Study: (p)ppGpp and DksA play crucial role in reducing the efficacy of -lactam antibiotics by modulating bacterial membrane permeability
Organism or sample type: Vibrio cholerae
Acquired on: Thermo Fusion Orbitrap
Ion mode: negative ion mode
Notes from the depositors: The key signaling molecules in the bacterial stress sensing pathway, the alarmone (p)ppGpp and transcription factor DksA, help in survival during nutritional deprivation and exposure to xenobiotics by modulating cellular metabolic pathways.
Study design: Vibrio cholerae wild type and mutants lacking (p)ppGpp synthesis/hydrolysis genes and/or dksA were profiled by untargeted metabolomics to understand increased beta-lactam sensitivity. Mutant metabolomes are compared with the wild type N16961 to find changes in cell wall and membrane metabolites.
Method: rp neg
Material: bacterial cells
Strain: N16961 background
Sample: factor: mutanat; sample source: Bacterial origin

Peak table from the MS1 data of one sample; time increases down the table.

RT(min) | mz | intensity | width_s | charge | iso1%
0.05 | 100.9533 | 2.2e4 | 8 | - | -
0.05 | 174.9335 | 1.5e4 | 8 | - | -
0.08 | 362.8755 | 3.0e4 | 33 | - | -
0.08 | 235.9087 | 1.5e4 | 31 | - | -
0.08 | 232.9352 | 1.3e4 | 33 | - | -
0.11 | 256.9207 | 1.4e4 | 18 | - | -
0.14 | 168.8870 | 1.8e4 | 22 | - | -
0.14 | 462.8052 | 1.1e4 | 16 | - | -
0.14 | 557.8115 | 4.9e3 | 25 | - | -
0.17 | 147.9628 | 5.5e3 | 25 | - | -
0.17 | 407.8263 | 5.1e3 | 18 | - | -
0.17 | 342.8775 | 4.9e3 | 16 | - | -
0.17 | 476.8296 | 3.9e3 | 21 | - | -
0.20 | 540.8212 | 1.3e4 | 19 | - | -
0.23 | 608.8092 | 5.1e3 | 19 | - | -
0.23 | 318.8716 | 3.3e3 | 12 | - | -
0.23 | 485.8421 | 3.2e3 | 11 | - | -
0.26 | 230.9560 | 8.0e3 | 25 | - | -
0.26 | 173.0067 | 4.2e3 | 14 | - | -
0.26 | 201.1132 | 3.6e3 | 12 | - | -
0.26 | 308.8584 | 3.0e3 | 12 | - | -
0.29 | 384.8623 | 5.5e3 | 19 | - | -
0.29 | 91.2347 | 5.3e3 | 25 | - | -
0.29 | 281.9143 | 4.5e3 | 23 | - | -
0.32 | 456.8615 | 4.3e3 | 16 | - | -
0.32 | 159.9468 | 4.2e3 | 27 | - | -
0.32 | 142.9749 | 3.7e3 | 16 | - | -
0.32 | 617.2244 | 3.2e3 | 21 | - | -
0.32 | 176.9602 | 2.3e3 | 12 | - | -
0.35 | 209.9190 | 2.4e4 | 21 | - | -
0.35 | 161.8850 | 7.7e3 | 14 | - | -
0.35 | 232.7640 | 6.5e3 | 11 | - | -
0.35 | 196.9437 | 4.8e3 | 12 | - | -
0.35 | 126.8901 | 4.5e3 | 11 | - | -
0.35 | 168.9489 | 3.6e3 | 19 | - | -
0.35 | 294.8308 | 3.5e3 | 7 | - | -
0.35 | 73.0293 | 2.6e3 | 9 | - | -
0.38 | 136.8617 | 1.1e4 | 18 | - | -
0.38 | 136.8942 | 8.3e3 | 21 | - | -
0.38 | 234.7617 | 7.1e3 | 12 | - | -
0.38 | 303.8963 | 5.7e3 | 28 | - | -
0.38 | 271.9242 | 4.9e3 | 12 | - | -
0.38 | 678.0956 | 4.5e3 | 19 | - | -
0.38 | 115.0147 | 4.0e3 | 16 | - | -
0.38 | 98.9066 | 3.8e3 | 12 | - | -
0.38 | 177.0403 | 2.9e3 | 14 | - | -
0.38 | 257.9586 | 2.5e3 | 14 | - | -
0.41 | 136.8630 | 3.6e4 | 21 | - | -
0.41 | 228.9603 | 2.3e4 | 28 | - | -
0.41 | 256.8934 | 8.9e3 | 14 | - | -
0.41 | 134.9878 | 7.0e3 | 19 | - | -
0.41 | 138.8600 | 6.9e3 | 21 | - | -
0.41 | 152.9253 | 6.9e3 | 16 | - | -
0.41 | 523.7744 | 4.5e3 | 12 | - | -
0.41 | 325.9067 | 4.1e3 | 18 | - | -
0.41 | 337.9167 | 3.9e3 | 14 | - | -
0.41 | 491.8241 | 3.3e3 | 16 | - | -
0.41 | 91.2350 | 3.2e3 | 12 | - | -
0.44 | 226.9093 | 2.8e4 | 19 | - | -
0.44 | 260.9164 | 2.7e4 | 23 | - | -
0.44 | 245.8949 | 2.6e4 | 12 | - | -
0.44 | 248.9220 | 1.6e4 | 32 | - | -
0.44 | 335.8912 | 1.5e4 | 14 | - | -
0.44 | 228.9047 | 1.2e4 | 12 | - | -
0.44 | 262.9119 | 1.1e4 | 19 | - | -
0.44 | 163.9134 | 1.1e4 | 16 | - | -
0.44 | 216.8803 | 9.2e3 | 14 | - | -
0.44 | 443.8309 | 7.5e3 | 16 | - | -
0.44 | 121.9439 | 6.8e3 | 25 | - | -
0.44 | 195.8109 | 5.6e3 | 7 | - | -
0.44 | 241.8827 | 5.4e3 | 9 | - | -
0.44 | 230.7664 | 5.2e3 | 12 | - | -
0.44 | 162.9825 | 4.9e3 | 25 | - | -
0.44 | 159.8938 | 4.5e3 | 18 | - | -
0.44 | 213.8831 | 3.9e3 | 21 | - | -
0.44 | 193.9322 | 3.8e3 | 14 | - | -
0.44 | 147.0297 | 3.7e3 | 21 | - | -
0.46 | 148.9187 | 3.9e4 | 23 | - | -
0.46 | 252.9164 | 3.5e4 | 14 | - | -
0.46 | 257.9137 | 2.5e4 | 14 | - | -
0.46 | 309.8565 | 2.0e4 | 12 | - | -
0.46 | 348.8596 | 1.8e4 | 18 | - | -
0.46 | 257.8193 | 1.5e4 | 11 | - | -
0.46 | 224.9214 | 1.4e4 | 12 | - | -
0.46 | 102.9334 | 1.4e4 | 27 | - | -
0.46 | 255.8222 | 1.2e4 | 11 | - | -
0.46 | 320.8645 | 1.2e4 | 14 | - | -
0.46 | 416.8468 | 1.1e4 | 14 | - | -
0.46 | 353.8961 | 1.0e4 | 12 | - | -
0.46 | 375.8781 | 9.7e3 | 12 | - | -
0.46 | 275.9188 | 9.1e3 | 11 | - | -
0.46 | 257.8567 | 8.9e3 | 11 | - | -
0.46 | 356.8307 | 8.6e3 | 9 | - | -
0.46 | 143.9353 | 8.2e3 | 12 | - | -
0.46 | 340.8596 | 7.7e3 | 12 | - | -
0.46 | 311.8520 | 7.3e3 | 18 | - | -
0.46 | 223.9629 | 7.0e3 | 19 | - | -
0.46 | 307.8907 | 6.9e3 | 16 | - | -
0.46 | 377.8440 | 6.6e3 | 11 | - | -
0.46 | 162.8933 | 6.1e3 | 14 | - | -
0.46 | 130.9440 | 5.8e3 | 12 | - | -
0.46 | 208.9317 | 5.0e3 | 14 | - | -
0.46 | 259.8163 | 4.2e3 | 11 | - | -
0.46 | 289.8857 | 4.0e3 | 7 | - | -
0.46 | 90.7734 | 3.9e3 | 16 | - | -
0.46 | 138.8914 | 3.8e3 | 11 | - | -
0.46 | 246.8644 | 3.8e3 | 9 | - | -
0.49 | 233.9308 | 3.8e4 | 14 | - | -
0.49 | 229.8743 | 3.4e4 | 11 | - | -
0.49 | 265.8511 | 2.8e4 | 9 | - | -
0.49 | 114.9339 | 2.7e4 | 16 | - | -
0.49 | 275.8798 | 2.4e4 | 9 | - | -
0.49 | 221.8425 | 2.3e4 | 9 | - | -
0.49 | 99.9256 | 1.8e4 | 11 | - | -
0.49 | 267.8481 | 1.8e4 | 7 | - | -
0.49 | 118.9267 | 1.7e4 | 14 | - | -
0.49 | 125.8730 | 1.7e4 | 9 | - | -
0.49 | 205.9359 | 1.6e4 | 14 | - | -
0.49 | 261.8511 | 1.6e4 | 9 | - | -
0.49 | 221.9469 | 1.3e4 | 14 | - | -
0.49 | 210.9497 | 1.1e4 | 27 | - | -
0.49 | 187.8735 | 1.1e4 | 7 | - | -
0.49 | 199.8994 | 1.1e4 | 7 | - | -
0.49 | 134.8945 | 1.0e4 | 7 | - | -
0.49 | 277.8769 | 9.2e3 | 11 | - | -
0.49 | 236.9266 | 8.7e3 | 12 | - | -
0.49 | 209.8339 | 8.6e3 | 9 | - | -
0.49 | 219.8627 | 7.6e3 | 11 | - | -
0.49 | 218.8538 | 7.0e3 | 7 | - | -
0.49 | 366.8700 | 5.3e3 | 14 | - | -
0.49 | 292.9090 | 4.6e3 | 19 | - | -
0.52 | 144.9233 | 3.3e4 | 7 | - | -
0.52 | 365.8834 | 3.0e4 | 9 | - | -
0.52 | 173.9261 | 2.8e4 | 7 | - | -
0.52 | 197.9024 | 2.7e4 | 11 | - | -
0.52 | 227.8944 | 2.7e4 | 11 | - | -
0.52 | 129.9362 | 2.5e4 | 7 | - | -
0.52 | 135.9018 | 2.4e4 | 9 | - | -
0.52 | 322.8869 | 2.1e4 | 5 | - | -
0.52 | 163.9413 | 1.7e4 | 12 | - | -
0.52 | 405.8642 | 1.6e4 | 5 | - | -
0.52 | 127.0148 | 1.5e4 | 18 | - | -
0.52 | 246.8866 | 1.4e4 | 5 | - | -
0.52 | 277.9041 | 1.1e4 | 5 | - | -
0.52 | 324.8825 | 7.7e3 | 5 | - | -
0.52 | 91.0147 | 7.4e3 | 9 | - | -
0.52 | 189.8705 | 7.1e3 | 7 | - | -
0.52 | 137.8989 | 5.8e3 | 12 | - | -
0.55 | 328.9038 | 2.2e4 | 21 | - | -
0.55 | 184.9160 | 1.8e4 | 11 | - | -
0.55 | 367.9067 | 1.3e4 | 27 | - | -
0.55 | 330.8994 | 7.7e3 | 25 | - | -
0.70 | 358.0079 | 3.9e4 | 7 | - | -
0.70 | 132.0301 | 3.8e4 | 5 | - | -
0.70 | 216.8810 | 3.2e4 | 7 | - | -
0.70 | 137.8917 | 3.0e4 | 7 | - | -
0.70 | 158.8466 | 2.7e4 | 11 | - | -
0.70 | 376.9369 | 2.7e4 | 9 | - | -
0.70 | 228.9466 | 2.6e4 | 5 | - | -
0.70 | 164.8389 | 2.6e4 | 5 | - | -
0.70 | 170.9021 | 2.0e4 | 9 | - | -
0.73 | 211.0014 | 3.8e4 | 7 | - | -
0.73 | 378.9815 | 3.6e4 | 5 | - | -
0.73 | 157.8627 | 2.7e4 | 12 | - | -
0.73 | 353.0371 | 2.5e4 | 7 | - | -
0.73 | 223.8317 | 2.1e4 | 9 | - | -
0.73 | 218.0334 | 1.9e4 | 7 | - | -
0.73 | 241.0120 | 1.8e4 | 7 | - | -
0.73 | 98.9737 | 1.6e4 | 7 | - | -
0.73 | 203.0865 | 1.2e4 | 14 | - | -
0.73 | 166.8331 | 8.2e3 | 16 | - | -
0.76 | 331.0551 | 3.8e4 | 7 | - | -
0.76 | 221.8345 | 3.7e4 | 9 | - | -
0.76 | 164.8394 | 3.7e4 | 9 | - | -
0.76 | 138.9801 | 1.9e4 | 7 | - | -
0.76 | 196.8949 | 1.7e4 | 9 | - | -
0.76 | 316.7073 | 1.5e4 | 9 | - | -
0.76 | 273.0384 | 1.5e4 | 7 | - | -
0.76 | 179.8419 | 1.4e4 | 18 | - | -
0.76 | 154.8984 | 1.3e4 | 14 | - | -
0.76 | 166.8351 | 1.2e4 | 12 | - | -
0.76 | 166.8367 | 1.2e4 | 7 | - | -
0.76 | 318.7044 | 1.1e4 | 7 | - | -
0.79 | 184.9857 | 1.8e4 | 19 | - | -
0.79 | 493.0020 | 1.6e4 | 9 | - | -
0.79 | 177.8448 | 1.5e4 | 30 | - | -
0.79 | 161.8423 | 1.1e4 | 12 | - | -
0.79 | 587.0303 | 1.1e4 | 18 | - | -
0.79 | 343.9950 | 1.0e4 | 7 | - | -
0.79 | 211.8309 | 1.0e4 | 16 | - | -
0.79 | 156.8955 | 9.9e3 | 9 | - | -
0.79 | 314.7104 | 9.0e3 | 7 | - | -
0.79 | 262.7645 | 8.4e3 | 9 | - | -
0.79 | 260.7675 | 8.0e3 | 12 | - | -
0.79 | 199.0378 | 6.1e3 | 11 | - | -
0.82 | 163.8469 | 3.8e4 | 18 | - | -
0.82 | 260.0891 | 3.7e4 | 9 | - | -
0.82 | 465.9739 | 3.5e4 | 9 | - | -
0.82 | 217.0831 | 3.5e4 | 7 | - | -
0.82 | 497.0448 | 3.2e4 | 7 | - | -
